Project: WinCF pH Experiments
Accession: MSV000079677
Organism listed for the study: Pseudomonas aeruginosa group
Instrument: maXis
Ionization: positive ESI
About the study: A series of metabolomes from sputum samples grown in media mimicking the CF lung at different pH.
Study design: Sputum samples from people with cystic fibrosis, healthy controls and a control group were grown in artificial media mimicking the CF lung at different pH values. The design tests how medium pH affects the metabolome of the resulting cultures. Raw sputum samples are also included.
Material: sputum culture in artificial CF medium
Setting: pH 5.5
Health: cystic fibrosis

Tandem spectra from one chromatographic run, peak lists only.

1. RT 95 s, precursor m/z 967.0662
m/z	Abundance
922.0062	100.0
923.0115	29.6
924.1333	10.6
209.1132	10.3
921.7117	9.9
685.3287	9.3
96.9193	8.3
155.0640	7.9
905.0231	7.9
856.7560	7.2
790.0784	7.0
235.1677	6.7
738.0845	6.6
846.5521	6.6

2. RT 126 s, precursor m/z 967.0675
m/z	Abundance
922.0051	100.0
923.0076	71.2
216.0222	13.1
508.1338	12.9
748.1036	12.1
96.9232	11.3
260.0102	11.3
188.0665	10.7
299.1736	9.5
441.8851	9.5
809.3197	9.1
962.5149	8.7
670.6400	8.3
517.9083	8.1

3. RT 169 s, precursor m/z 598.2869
m/z	Abundance
513.2333	100.0
428.2041	45.9
513.7380	34.7
384.2273	27.9
492.0692	25.2
171.0782	25.0
261.1783	17.8
129.1055	16.9
152.0528	16.9
136.0613	16.7
81.0328	15.8
449.2364	15.1
514.7496	15.1
555.8126	14.6

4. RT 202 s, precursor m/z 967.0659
m/z	Abundance
922.0093	100.0
923.0067	31.5
188.0745	14.2
883.2975	12.8
685.1877	12.3
140.0638	11.9
230.1647	11.9
435.1332	11.9
767.6221	11.9
964.3837	11.7
241.2049	11.5
126.0541	11.3
285.0380	11.3
723.1847	11.3

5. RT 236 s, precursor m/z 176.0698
m/z	Abundance
130.0662	100.0
103.0544	37.2
131.0669	19.4
77.0364	12.3
102.0478	11.6
90.0456	11.5
115.0376	11.1
128.0459	10.0
89.0505	9.0
116.0461	8.8
107.0723	8.6
104.0536	7.8
130.0013	7.3
130.1713	6.6

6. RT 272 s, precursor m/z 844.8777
m/z	Abundance
843.1221	100.0
843.3672	43.8
844.8835	26.4
114.0929	22.2
644.1636	21.6
787.2140	20.1
625.7016	19.8
635.4802	19.5
843.2407	18.8
321.2440	18.2
610.3825	18.2
480.8277	17.9
574.9965	16.7
432.2354	16.4

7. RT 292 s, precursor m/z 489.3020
m/z	Abundance
489.3033	100.0
455.1624	24.2
294.1544	20.6
263.0770	19.0
279.1435	19.0
346.9231	18.4
186.0383	17.8
164.0828	17.5
321.2086	17.2
142.0683	16.9
258.1480	16.9
331.2106	16.6
236.0647	16.3
413.2324	16.3

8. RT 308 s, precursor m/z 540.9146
m/z	Abundance
379.0357	100.0
352.9492	71.2
354.9452	65.0
381.0291	49.1
540.9136	47.9
200.9547	37.2
380.0361	26.6
153.0005	26.4
382.0339	22.4
210.0690	19.0
211.0676	18.0
538.9091	16.5
300.1116	15.1
226.0600	13.4

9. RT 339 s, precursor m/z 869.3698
m/z	Abundance
453.1645	100.0
437.1923	59.6
438.1952	30.4
454.1769	24.7
452.1776	12.9
709.2263	12.9
210.8847	12.7
438.2530	12.7
682.8799	12.3
275.2206	12.0
455.1676	12.0
470.8681	12.0
120.9623	11.6
228.1608	11.6

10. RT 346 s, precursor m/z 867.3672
m/z	Abundance
453.1678	100.0
437.1902	32.9
454.1733	27.2
333.2829	14.6
230.0742	13.7
272.1555	13.1
184.0750	12.7
427.2082	12.0
717.5826	12.0
455.1697	11.2
442.2149	11.0
119.0829	10.8
200.1001	10.8
603.5606	10.8

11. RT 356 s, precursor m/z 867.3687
m/z	Abundance
453.1652	100.0
437.1948	25.6
455.1714	14.3
542.3185	12.4
605.5504	11.6
118.0915	11.3
668.4432	10.6
336.2033	10.2
265.1767	10.0
453.2291	9.9
553.9811	9.4
383.2521	8.5
386.8836	8.5
265.1411	8.4

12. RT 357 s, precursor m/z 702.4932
m/z	Abundance
288.2888	100.0
437.1951	16.1
289.2908	12.3
648.3530	7.8
202.2485	7.4
263.1682	6.6
287.7730	6.6
281.1183	6.2
284.1460	5.9
162.0494	5.4
421.1737	5.3
119.0872	5.2
399.8500	5.2
437.2920	5.2

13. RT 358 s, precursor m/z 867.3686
m/z	Abundance
453.1680	100.0
454.1713	22.1
407.1090	11.0
431.9629	10.4
243.1352	10.1
437.1929	10.1
439.0772	9.7
588.9318	9.6
113.1331	9.1
424.1858	9.1
732.1826	9.1
204.1045	8.9
685.1567	8.9
366.7358	8.6

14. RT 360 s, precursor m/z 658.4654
m/z	Abundance
244.2625	100.0
437.1915	26.8
245.2651	19.0
246.2714	14.4
475.2217	12.8
408.1285	10.5
223.1265	9.7
325.0785	9.3
533.0359	9.3
230.1377	9.1
545.1927	8.8
573.1442	8.6
421.1332	8.5
481.2161	8.5

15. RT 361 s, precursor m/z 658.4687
m/z	Abundance
244.2639	100.0
437.1953	37.1
245.2670	30.7
438.2016	14.8
293.2176	14.6
157.0880	14.3
122.0733	13.3
315.1843	13.3
338.1201	12.7
180.9012	12.5
304.2334	12.1
421.2271	12.1
158.0936	11.9
464.9816	11.7

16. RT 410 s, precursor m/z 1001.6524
m/z	Abundance
522.3534	100.0
523.3571	38.0
184.0739	29.0
339.2847	19.3
524.3624	8.1
480.3095	7.8
545.3295	6.8
524.2698	6.8
482.3558	6.7
544.3370	6.7
504.3405	4.4
503.2938	3.5
478.2722	3.5
518.3240	3.3

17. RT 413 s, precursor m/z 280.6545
m/z	Abundance
149.0232	100.0
150.0285	23.0
121.0275	18.7
192.9554	11.8
149.0587	10.6
150.0578	10.1
139.1101	9.8
236.1715	9.8
140.9875	9.6
133.0951	9.5
98.1029	9.2
135.1183	9.2
148.9568	9.2
126.0965	9.0

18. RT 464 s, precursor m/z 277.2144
m/z	Abundance
149.0234	100.0
121.0284	35.9
148.8405	14.8
150.0258	13.4
207.1203	12.7
122.0317	11.4
180.1134	11.4
151.0824	10.6
105.0783	10.4
163.1015	10.4
146.1055	10.0
109.1018	9.7
121.1024	9.7
95.0904	9.5

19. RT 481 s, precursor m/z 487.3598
m/z	Abundance
487.3594	100.0
121.0695	12.4
467.3120	11.3
403.3359	11.1
223.1384	10.9
273.1471	10.9
259.2767	10.4
371.8816	10.4
285.1054	10.1
311.2933	10.1
86.9008	9.8
485.3107	9.8
122.0646	9.6
234.0899	9.6

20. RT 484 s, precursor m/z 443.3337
m/z	Abundance
443.3350	100.0
67.9531	7.8
155.0986	7.3
141.1292	7.2
179.1115	7.0
105.1088	6.8
382.3110	6.8
131.0846	6.7
135.0053	6.7
174.1529	6.6
79.0516	6.5
89.0580	6.5
119.0851	6.5
169.9914	6.4

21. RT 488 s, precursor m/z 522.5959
m/z	Abundance
522.5975	100.0
270.3126	20.6
140.0699	18.4
381.3284	15.7
391.0629	13.9
149.0272	13.2
184.1074	13.0
123.1187	12.7
107.0723	11.9
369.3633	11.4
488.4641	11.4
357.2884	11.2
184.0712	11.0
124.9985	10.7

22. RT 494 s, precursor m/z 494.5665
m/z	Abundance
494.5648	100.0
492.3012	23.9
322.3471	20.2
214.0256	15.9
197.1560	14.5
152.0589	14.3
323.3427	14.3
125.0729	13.7
121.1024	13.3
218.1280	13.3
167.1064	12.9
211.2025	12.3
199.0894	11.9
318.2019	11.9

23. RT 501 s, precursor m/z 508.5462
m/z	Abundance
508.5465	100.0
451.3364	25.7
138.0527	19.5
283.2623	19.0
321.0305	15.5
337.1008	14.7
230.1378	14.5
140.0992	13.1
131.0392	12.9
184.0751	12.6
113.0550	12.0
115.0526	11.9
122.0646	11.9
506.4504	11.9

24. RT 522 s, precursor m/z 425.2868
m/z	Abundance
425.2851	100.0
325.3250	26.6
95.0857	14.6
125.0041	14.4
201.1336	14.0
339.3966	14.0
102.0902	13.8
126.9731	13.8
184.0711	13.6
109.0623	12.8
384.2220	12.4
297.3370	12.0
94.9044	11.8
109.0997	11.8

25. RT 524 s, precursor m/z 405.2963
m/z	Abundance
184.0730	100.0
264.2695	80.6
120.0785	68.4
182.0803	61.9
101.0825	59.0
124.9970	59.0
243.0764	54.7
403.4057	54.0
86.1003	53.2
119.0830	53.2
184.1129	52.5
385.3395	52.5
145.1033	51.8
93.0679	49.6

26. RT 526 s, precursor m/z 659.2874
m/z	Abundance
659.2878	100.0
583.2460	10.1
264.2635	6.9
582.2516	6.7
581.2441	5.1
639.3095	5.1
638.3049	4.8
584.2490	3.2
126.0587	3.1
637.4371	3.1
525.1857	3.0
359.2567	2.8
637.3033	2.8
502.4907	2.8

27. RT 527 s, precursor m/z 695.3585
m/z	Abundance
637.3034	100.0
581.2399	96.4
659.2853	45.7
638.3053	40.7
582.2469	33.3
393.0846	21.1
552.5292	17.3
184.0758	15.2
526.1857	12.1
525.1772	11.7
660.2875	11.1
391.2796	9.7
659.6849	9.5
287.2342	9.1

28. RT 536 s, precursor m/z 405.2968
m/z	Abundance
403.3198	100.0
120.0806	50.4
81.0185	39.4
184.0711	38.0
233.1540	37.5
182.0870	34.7
171.2221	33.3
250.1743	33.3
86.0947	32.9
124.1222	31.9
136.0735	31.5
196.0966	31.5
264.2652	31.5
147.0995	29.2

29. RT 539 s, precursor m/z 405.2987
m/z	Abundance
184.0710	100.0
265.2773	99.0
132.1086	80.6
182.0822	77.5
359.2903	73.5
218.1514	69.4
98.9830	68.4
146.0238	67.3
150.0651	66.3
121.0980	65.3
168.0868	65.3
264.2719	63.3
267.2039	63.3
403.3136	63.3

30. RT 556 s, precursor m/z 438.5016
m/z	Abundance
438.5004	100.0
99.0462	14.8
109.1038	14.8
123.1209	14.2
137.0943	13.7
95.0840	13.5
176.0705	13.3
117.0655	13.1
233.1933	12.9
364.3577	12.9
420.3501	12.9
204.2038	12.0
107.0476	11.8
140.0638	11.8

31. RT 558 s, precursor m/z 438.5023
m/z	Abundance
438.5043	100.0
109.1018	23.4
214.2486	19.5
436.3971	17.7
95.0861	17.2
197.1391	14.4
137.0967	14.1
259.2478	13.7
326.3053	13.3
419.3565	13.1
116.0654	12.8
149.0636	12.2
219.1713	12.2
404.3464	12.2

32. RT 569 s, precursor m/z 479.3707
m/z	Abundance
464.5182	100.0
254.2880	99.0
419.3459	67.2
258.2786	52.7
465.5245	43.3
479.3687	43.3
89.0413	39.8
104.1229	34.3
461.4203	33.8
121.1025	32.8
86.0949	32.3
93.0680	32.3
137.1342	31.8
128.0867	31.3

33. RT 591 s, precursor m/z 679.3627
m/z	Abundance
509.1867	100.0
621.3088	93.9
565.2478	83.8
335.1759	72.0
536.5023	71.8
279.1146	63.2
622.3139	35.7
241.0623	33.5
223.0516	32.2
566.2516	31.5
510.1880	27.2
643.2964	23.6
272.2094	22.0
538.5163	21.3

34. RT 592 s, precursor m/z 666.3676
m/z	Abundance
621.3112	100.0
509.1832	55.6
335.1774	43.3
622.3174	41.1
453.1238	33.2
510.1901	31.7
279.1100	30.6
264.2683	30.2
523.4767	26.0
223.0497	22.0
271.2092	22.0
565.2472	19.6
623.3122	18.4
224.0612	13.7

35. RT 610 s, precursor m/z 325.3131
m/z	Abundance
284.2942	100.0
285.2985	25.8
266.2828	10.9
95.0867	4.4
63.0960	4.2
163.8080	4.1
84.0804	4.0
241.1311	4.0
181.1205	3.9
91.0539	3.8
98.0931	3.8
157.0905	3.7
287.3014	3.7
270.2801	3.6

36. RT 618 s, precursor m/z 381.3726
m/z	Abundance
95.0827	100.0
101.0746	83.9
184.0723	72.0
340.3537	71.2
186.1859	64.4
183.1337	61.9
109.1040	61.0
154.1299	59.3
127.0292	58.5
341.3627	55.1
114.0910	54.2
79.0535	53.4
333.2752	51.7
147.0442	50.8

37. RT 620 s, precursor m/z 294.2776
m/z	Abundance
294.2773	100.0
111.0644	15.2
107.0835	12.3
121.1041	12.2
215.1817	11.3
110.0987	10.5
179.0506	10.3
110.0587	10.0
201.1224	10.0
249.1857	10.0
98.0606	9.8
213.1121	9.8
136.0862	9.5
152.1080	9.2

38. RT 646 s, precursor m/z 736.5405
m/z	Abundance
184.0739	100.0
607.3907	29.6
663.4555	29.3
551.3259	17.0
733.5953	11.6
665.4579	11.1
733.5054	9.7
324.3623	9.2
594.5560	8.9
732.5546	8.9
438.2825	8.4
259.2385	8.2
666.4618	8.2
361.2661	8.1

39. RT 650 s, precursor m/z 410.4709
m/z	Abundance
410.4688	100.0
123.1188	25.0
184.0742	24.4
109.0977	20.6
272.2936	19.3
317.2948	19.3
214.2525	18.4
242.2807	16.1
366.3936	14.2
132.1018	13.3
164.9140	13.3
124.9941	13.1
191.1825	13.1
95.0846	12.9

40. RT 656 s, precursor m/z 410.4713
m/z	Abundance
410.4737	100.0
83.0820	21.0
105.0030	16.8
184.0725	16.1
193.1987	14.9
97.1034	14.6
158.1563	14.6
134.0532	14.4
311.2233	14.2
213.0931	13.4
297.1795	13.2
226.0609	13.0
363.2083	13.0
171.1780	12.7

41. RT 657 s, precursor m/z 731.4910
m/z	Abundance
686.4364	100.0
687.4442	65.0
184.0720	44.8
688.4388	25.1
591.5755	15.3
124.0868	14.8
663.4528	11.5
689.4377	10.3
391.2794	8.3
225.1801	7.8
728.7062	7.6
184.1103	7.4
589.5160	7.4
362.3526	7.2

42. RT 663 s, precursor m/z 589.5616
m/z	Abundance
308.2933	100.0
309.2947	25.2
325.3199	24.8
307.3072	21.1
587.5396	20.6
587.4084	13.9
118.0915	10.0
125.0918	9.3
137.1386	8.9
587.4479	8.8
292.2686	8.5
223.0225	7.9
586.5097	7.7
561.0073	7.5

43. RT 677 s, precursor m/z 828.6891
m/z	Abundance
184.0721	100.0
630.6121	46.1
810.6873	25.5
264.2701	22.5
649.6241	20.7
286.1840	19.6
253.2722	19.2
618.6104	18.4
632.6260	17.9
687.6253	17.7
648.6254	16.8
826.6526	14.8
631.6456	13.3
429.2986	12.9

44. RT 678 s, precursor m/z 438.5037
m/z	Abundance
438.5025	100.0
101.0705	19.5
123.1145	16.9
81.0722	12.0
121.1046	10.5
159.1176	10.5
89.0618	10.4
253.1393	10.2
283.2792	10.1
244.2645	9.8
241.2145	9.5
179.0931	9.3
242.2887	9.3
335.2058	9.2

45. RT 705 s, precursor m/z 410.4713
m/z	Abundance
410.4705	100.0
142.8585	14.9
123.1123	14.5
173.1342	14.5
275.0956	14.1
312.3240	13.9
164.1084	13.7
116.0570	13.5
351.2092	13.0
212.1193	12.8
90.9932	12.4
147.1165	12.4
149.0953	12.2
219.1745	12.2

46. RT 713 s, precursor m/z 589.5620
m/z	Abundance
308.2955	100.0
325.3179	85.2
587.4623	74.9
307.3077	35.9
587.5557	34.9
531.4664	26.0
309.2978	24.9
531.4297	23.0
306.2871	20.8
589.5640	20.8
123.0945	20.3
529.4413	20.3
166.0902	19.5
265.1800	18.9

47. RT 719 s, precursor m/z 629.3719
m/z	Abundance
629.3701	100.0
264.2760	19.8
132.1070	16.4
235.1310	16.2
627.5536	16.2
345.2811	14.1
150.0506	13.5
273.1798	13.5
252.2574	13.3
97.0739	13.1
181.1097	12.9
305.2222	12.9
137.0618	12.7
141.1646	12.7

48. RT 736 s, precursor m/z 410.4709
m/z	Abundance
410.4707	100.0
150.1359	13.5
237.1288	13.5
184.0697	13.1
365.1921	12.7
109.0644	12.5
101.0665	12.3
390.3833	12.3
264.2734	12.1
271.2318	12.1
191.1127	11.9
242.2806	11.9
280.2926	11.9
189.1120	11.5

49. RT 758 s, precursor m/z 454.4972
m/z	Abundance
452.5208	100.0
454.5016	65.2
226.2513	27.8
436.4904	25.9
340.2212	23.8
254.2846	22.4
240.2645	22.2
315.2056	19.6
243.2656	16.1
233.2604	15.4
86.0985	15.0
233.1147	15.0
378.1059	15.0
95.0870	14.7

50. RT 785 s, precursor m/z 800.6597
m/z	Abundance
184.0729	100.0
602.5843	45.3
264.2671	37.6
620.6017	28.4
621.5980	24.1
590.5789	21.1
252.2658	15.0
622.5966	15.0
661.5994	14.2
603.5895	12.5
356.3434	12.2
205.1168	11.4
266.2576	11.2
520.5897	10.9

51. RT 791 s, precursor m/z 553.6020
m/z	Abundance
508.5459	100.0
550.6255	70.8
311.2936	38.1
509.5505	30.4
551.6293	30.2
510.5566	23.8
230.1560	17.1
258.2728	15.9
270.2827	14.9
550.7117	14.7
283.2692	14.5
298.3080	13.1
312.3079	13.1
256.2578	12.9

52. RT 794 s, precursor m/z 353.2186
m/z	Abundance
230.1398	100.0
172.0853	57.9
148.0855	48.1
270.0577	22.8
124.0857	22.6
213.1118	20.0
254.1376	19.8
149.0927	17.9
214.0952	17.7
314.1863	15.8
195.0847	14.6
157.0306	14.0
159.0924	14.0
131.1006	13.7

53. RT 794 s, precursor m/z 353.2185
m/z	Abundance
230.1396	100.0
148.0857	54.4
189.1101	26.0
149.0943	25.4
124.0853	25.0
172.0852	24.1
215.0851	22.7
231.1444	21.3
254.1417	20.7
213.1162	20.0
231.1230	19.8
271.1791	14.3
149.0775	13.3
103.9503	12.9

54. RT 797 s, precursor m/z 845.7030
m/z	Abundance
184.0728	100.0
659.5984	11.6
185.0764	10.4
661.6096	9.4
845.6926	8.8
339.2975	8.7
807.9961	7.4
244.8926	5.9
138.0596	5.6
59.0359	5.2
104.1085	5.2
512.2010	5.2
662.6140	5.2
364.2199	5.0

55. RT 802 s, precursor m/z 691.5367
m/z	Abundance
184.0723	100.0
551.5168	87.5
550.5121	53.8
552.5308	47.7
138.0549	22.4
155.8322	21.5
236.9922	21.2
354.2140	20.6
420.2401	20.3
164.9317	20.1
491.7426	20.1
687.9119	19.8
354.9813	19.2
484.3825	19.2

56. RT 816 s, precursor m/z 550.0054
m/z	Abundance
115.9597	100.0
133.9692	41.0
508.9888	28.0
526.9907	25.3
374.8620	21.2
470.9801	17.8
480.5185	17.8
113.9648	17.0
467.1400	16.6
417.7988	16.1
431.4879	16.1
526.5068	16.1
411.8676	15.9
402.7291	15.5
